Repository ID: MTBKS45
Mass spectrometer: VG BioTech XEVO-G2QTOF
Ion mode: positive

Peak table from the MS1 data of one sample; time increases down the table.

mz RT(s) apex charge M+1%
133.101 328 6.6e2 - -
207.102 329 5.4e2 - -
421.183 329 5.5e2 - -
158.004 329 4.3e2 - -
209.155 329 4.0e2 - -
603.283 329 4.0e2 1 34
596.117 330 4.8e2 - -
192.148 330 4.7e2 - -
90.508 330 6.1e2 - -
596.128 330 4.0e2 - -
171.994 330 5.9e2 - -
154.991 330 6.0e2 - -
159.963 331 3.5e2 - -
158.002 331 3.9e2 - -
111.985 331 3.9e2 - -
111.523 332 6.3e2 - -
158.004 332 5.0e2 - -
113.018 332 3.6e2 - -
154.991 332 6.2e2 - -
111.523 333 4.4e2 - -
171.152 334 3.8e2 - -
90.505 335 5.3e2 - -
111.520 335 4.3e2 - -
96.963 335 3.7e2 - -
139.988 336 4.6e2 - -
111.522 337 5.2e2 - -
171.150 337 3.9e2 - -
110.522 337 3.9e2 - -
182.963 338 3.9e2 - -
98.513 338 3.7e2 - -
111.986 339 3.7e2 - -
111.522 339 4.7e2 - -
179.108 340 5.4e2 - -
90.510 340 4.2e2 - -
163.115 340 3.4e2 - -
154.993 340 5.6e2 - -
163.111 340 3.6e2 - -
156.969 340 4.1e2 - -
159.965 341 4.4e2 - -
110.523 341 3.8e2 - -
186.984 341 4.3e2 - -
207.104 341 3.5e2 - -
171.151 341 4.5e2 - -
98.513 341 3.5e2 - -
161.097 341 4.3e2 - -
663.267 342 4.3e2 1 58
191.144 342 4.0e2 - -
184.987 342 7.0e2 - -
90.506 342 6.6e2 - -
156.967 342 4.4e2 - -
159.965 343 4.5e2 - -
111.985 345 3.6e2 - -
113.018 345 3.9e2 - -
184.986 345 7.4e2 1 9
154.991 345 6.7e2 - -
90.508 345 4.0e2 - -
199.989 346 6.5e2 - -
171.995 346 6.9e2 - -
139.989 346 4.2e2 - -
169.978 346 8.2e2 - -
113.964 346 6.1e2 - -
112.520 348 3.4e2 - -
111.522 348 7.3e2 - -
199.987 348 5.3e2 - -
158.004 348 4.8e2 - -
171.150 348 3.9e2 - -
137.988 349 4.7e2 - -
98.513 349 3.5e2 - -
110.523 349 5.0e2 - -
159.964 349 4.5e2 - -
199.989 350 6.3e2 - -
159.967 351 4.8e2 - -
285.123 351 4.3e2 - -
139.989 351 5.3e2 - -
171.152 352 3.4e2 - -
616.246 352 5.7e2 - -
186.982 352 3.4e2 - -
156.967 353 4.6e2 - -
159.963 353 5.6e2 - -
171.996 353 5.9e2 - -
110.522 353 3.8e2 - -
171.993 355 6.5e2 - -
90.507 355 6.9e2 - -
182.965 355 3.7e2 - -
111.523 357 6.0e2 - -
96.962 357 6.1e2 - -
156.966 357 4.6e2 - -
90.506 358 7.4e2 - -
199.988 358 4.6e2 - -
112.520 358 3.7e2 - -
113.017 358 3.5e2 - -
137.989 358 6.4e2 - -
111.525 359 3.8e2 - -
89.506 359 8.1e2 - -
156.966 359 4.2e2 - -
186.982 359 4.4e2 - -
241.885 359 3.6e2 - -
184.986 360 7.9e2 - -
110.524 360 4.7e2 - -
199.989 360 5.5e2 - -
90.507 360 5.3e2 - -
159.965 360 5.3e2 - -
171.994 360 6.8e2 - -
110.521 361 4.4e2 - -
169.978 361 8.3e2 - -
96.962 362 4.7e2 - -
154.987 362 4.9e2 - -
171.992 362 6.4e2 - -
116.072 362 5.3e2 - -
111.522 362 7.0e2 - -
156.967 363 4.7e2 - -
158.003 363 6.0e2 - -
90.508 363 6.6e2 - -
89.504 364 4.1e2 - -
113.967 364 4.7e2 - -
111.523 365 3.9e2 - -
128.952 365 8.4e2 - -
159.968 365 3.6e2 - -
98.513 366 4.7e2 - -
111.522 366 6.0e2 - -
110.523 366 5.2e2 - -
186.983 367 4.2e2 - -
90.505 367 4.1e2 - -
113.964 368 6.5e2 - -
90.507 368 7.5e2 - -
171.149 368 4.0e2 - -
182.963 369 3.4e2 - -
112.519 370 4.5e2 - -
184.986 370 7.8e2 - -
199.990 370 4.1e2 - -
139.988 370 6.1e2 - -
201.975 370 3.5e2 - -
171.149 370 3.7e2 - -
111.522 371 6.0e2 - -
159.964 371 4.6e2 - -
156.967 371 4.1e2 - -
163.039 371 3.6e2 - -
113.017 372 3.7e2 - -
156.965 373 5.0e2 - -
110.524 373 3.9e2 - -
116.071 373 6.3e2 - -
186.982 373 3.5e2 - -
171.150 374 3.8e2 - -
171.152 374 3.5e2 - -
158.004 374 5.1e2 - -
110.525 376 4.0e2 - -
141.984 377 3.8e2 - -
171.150 377 3.4e2 - -
111.986 377 4.3e2 - -
226.182 377 7.0e2 1 22
110.523 377 5.7e2 - -
139.989 377 5.1e2 - -
112.522 377 4.2e2 - -
199.989 378 5.8e2 - -
226.180 378 4.0e2 - -
158.002 378 3.5e2 - -
113.965 378 7.1e2 - -
171.151 379 4.6e2 - -
184.987 379 6.0e2 - -
98.512 379 4.1e2 - -
154.993 379 5.9e2 - -
90.509 380 3.9e2 - -
89.501 380 3.4e2 - -
137.989 380 5.7e2 - -
110.522 380 4.9e2 - -
199.989 380 5.6e2 - -
141.959 381 8.5e2 - -
90.506 381 8.3e2 - -
116.071 381 6.3e2 - -
241.887 381 3.6e2 - -
91.505 382 4.1e2 - -
199.987 382 6.2e2 - -
184.986 382 6.4e2 - -
91.503 383 3.7e2 - -
182.963 383 3.9e2 - -
89.507 383 8.7e2 - -
199.991 383 5.6e2 - -
112.520 383 4.3e2 - -
96.962 383 4.9e2 - -
141.983 383 3.8e2 - -
156.968 384 3.6e2 - -
158.003 384 4.3e2 - -
159.964 385 4.0e2 - -
90.503 385 4.1e2 - -
571.263 385 4.5e2 - -
571.255 385 6.3e2 - -
113.965 386 5.5e2 - -
110.523 386 4.4e2 - -
171.993 386 6.4e2 - -
199.989 387 4.7e2 - -
186.987 387 3.6e2 - -
158.002 387 5.7e2 - -
171.149 387 3.4e2 - -
156.966 387 3.9e2 - -
96.962 388 4.5e2 - -
141.985 388 3.9e2 - -
186.980 388 3.5e2 - -
156.968 388 3.9e2 - -
241.885 388 3.6e2 - -
158.003 388 4.7e2 - -
141.982 389 3.9e2 - -
116.071 389 6.2e2 - -
113.018 389 4.6e2 - -
113.964 389 6.4e2 - -
90.506 390 6.9e2 - -
98.513 390 3.8e2 - -
90.508 391 4.8e2 - -
137.988 391 5.6e2 - -
98.513 392 5.1e2 - -
91.505 392 4.3e2 - -
130.010 392 3.7e2 - -
184.987 392 8.3e2 - -
111.983 393 3.4e2 - -
661.253 393 5.3e2 - -
156.967 393 4.0e2 - -
110.523 394 4.1e2 - -
661.245 394 3.5e2 - -
158.004 394 5.2e2 - -
98.513 394 4.8e2 - -
159.964 394 4.7e2 - -
112.520 394 3.9e2 - -
111.986 394 4.1e2 - -
110.523 395 5.7e2 - -
141.984 395 3.9e2 - -
661.253 395 4.5e2 - -
96.961 395 4.8e2 - -
90.503 396 5.1e2 - -
111.522 397 8.3e2 - -
141.988 397 3.6e2 - -
186.982 397 4.9e2 - -
113.018 397 4.7e2 - -
201.978 398 4.7e2 - -
241.885 399 3.9e2 - -
199.988 399 5.2e2 - -
112.520 399 5.6e2 - -
171.149 400 4.3e2 - -
227.127 400 6.9e2 - -
89.507 400 8.7e2 - -
159.964 400 5.5e2 - -
154.991 400 6.9e2 - -
110.525 400 4.1e2 - -
156.968 400 4.0e2 - -
201.974 401 3.5e2 - -
90.504 401 5.1e2 - -
96.960 401 3.5e2 - -
241.886 401 3.6e2 - -
159.969 401 4.2e2 - -
141.984 402 3.8e2 - -
91.505 402 3.7e2 - -
111.985 402 4.6e2 - -
113.019 402 4.5e2 - -
154.989 402 3.7e2 - -
89.508 403 7.8e2 - -
171.994 403 6.2e2 - -
158.003 403 5.3e2 - -
98.513 403 4.2e2 - -
89.504 404 6.6e2 - -
89.507 405 8.0e2 - -
90.509 405 7.0e2 - -
159.965 405 3.8e2 - -
199.989 405 5.6e2 - -
171.153 405 3.7e2 - -
186.983 405 4.5e2 - -
110.520 405 4.8e2 - -
154.993 405 3.8e2 - -
241.886 405 3.8e2 - -
96.962 407 3.8e2 - -
171.149 408 3.6e2 - -
102.129 408 3.6e2 - -
147.972 408 3.9e2 - -
112.520 408 5.0e2 - -
156.966 408 3.6e2 - -
241.886 409 3.9e2 - -
98.513 409 4.1e2 - -
89.502 409 3.7e2 - -
158.003 410 4.9e2 - -
113.017 410 4.9e2 - -
112.519 410 3.8e2 - -
110.523 411 4.4e2 - -
186.981 411 3.9e2 - -
156.967 411 4.4e2 - -
154.991 411 6.4e2 - -
91.504 412 4.1e2 - -
111.986 413 3.7e2 - -
199.989 413 4.8e2 - -
113.020 413 3.7e2 - -
90.510 413 3.7e2 - -
156.966 413 3.5e2 - -
171.149 414 3.9e2 - -
109.022 414 3.4e2 - -
112.521 414 3.7e2 - -
110.522 414 5.3e2 - -
91.505 414 4.8e2 - -
171.994 415 4.8e2 - -
112.519 415 5.0e2 - -
137.988 415 4.7e2 - -
199.990 415 5.1e2 - -
159.964 415 3.9e2 - -
186.983 415 3.8e2 - -
156.968 416 4.6e2 - -
91.505 417 4.2e2 - -
140.998 417 4.0e2 - -
96.962 417 4.4e2 - -
159.969 417 3.9e2 - -
111.985 417 3.6e2 - -
169.975 417 5.4e2 - -
676.275 418 4.4e2 - -
171.994 418 4.3e2 - -
110.524 418 4.4e2 - -
675.266 418 5.1e2 - -
199.989 418 5.8e2 - -
169.978 418 6.6e2 - -
98.513 419 3.9e2 - -
158.005 419 3.6e2 - -
675.273 419 7.3e2 - -
109.023 419 4.3e2 - -
139.989 419 8.3e2 - -
156.964 420 4.2e2 - -
91.504 420 4.0e2 - -
116.071 420 6.5e2 - -
110.522 420 4.6e2 - -
675.263 421 7.3e2 1 58
159.962 421 4.3e2 - -
223.989 421 3.9e2 - -
113.018 421 5.3e2 - -
171.994 421 6.8e2 - -
171.150 421 4.0e2 - -
111.523 422 8.7e2 - -
675.266 422 4.8e2 1 60
186.982 422 4.2e2 - -
223.990 423 3.8e2 - -
193.161 423 4.9e2 - -
156.968 423 3.7e2 - -
159.963 424 3.6e2 - -
91.503 424 4.5e2 - -
159.966 424 3.6e2 1 20
158.004 424 4.3e2 - -
169.980 425 6.8e2 - -
137.987 425 5.2e2 - -
113.017 425 5.4e2 - -
193.157 425 4.0e2 - -
182.963 425 4.3e2 - -
90.505 425 7.0e2 - -
241.887 425 3.9e2 - -
111.985 425 3.6e2 - -
96.962 426 4.2e2 - -
156.968 426 3.5e2 - -
112.520 426 4.5e2 - -
193.163 427 3.6e2 - -
186.981 427 3.9e2 - -
141.984 427 4.5e2 - -
112.519 427 4.1e2 - -
199.990 428 5.9e2 - -
241.885 428 4.8e2 - -
182.964 428 3.5e2 - -
158.004 428 5.0e2 - -
113.018 428 4.9e2 - -
90.507 428 8.7e2 - -
141.983 429 4.4e2 - -
141.985 429 3.5e2 - -
89.502 430 4.0e2 - -
115.966 430 3.4e2 - -
223.990 430 3.7e2 - -
199.990 430 6.1e2 - -
137.988 431 4.6e2 - -
110.522 431 4.2e2 - -
139.989 431 6.8e2 - -
89.503 432 4.1e2 - -
171.993 432 4.5e2 - -
258.279 432 4.1e2 - -
241.883 432 3.6e2 - -
199.988 433 4.6e2 - -
140.997 433 3.8e2 - -
91.504 433 5.4e2 - -
171.149 433 5.0e2 - -
169.979 434 7.7e2 - -
90.501 434 4.5e2 - -
90.508 435 7.7e2 - -
90.503 435 5.6e2 - -
156.970 435 3.7e2 - -
186.983 435 4.5e2 - -
112.520 436 5.2e2 - -
98.512 436 3.4e2 - -
171.151 436 3.9e2 - -
158.002 436 4.4e2 - -
241.886 436 4.9e2 - -
116.071 438 5.3e2 - -
98.515 438 3.7e2 - -
112.522 438 4.6e2 - -
90.506 439 8.2e2 - -
116.074 439 4.3e2 - -
111.986 439 3.7e2 - -
186.982 439 4.8e2 - -
159.965 439 4.6e2 - -
169.977 439 6.0e2 - -
130.009 439 4.0e2 - -
98.512 440 4.3e2 - -
111.519 440 4.7e2 - -
141.984 440 3.8e2 - -
171.150 440 3.9e2 - -
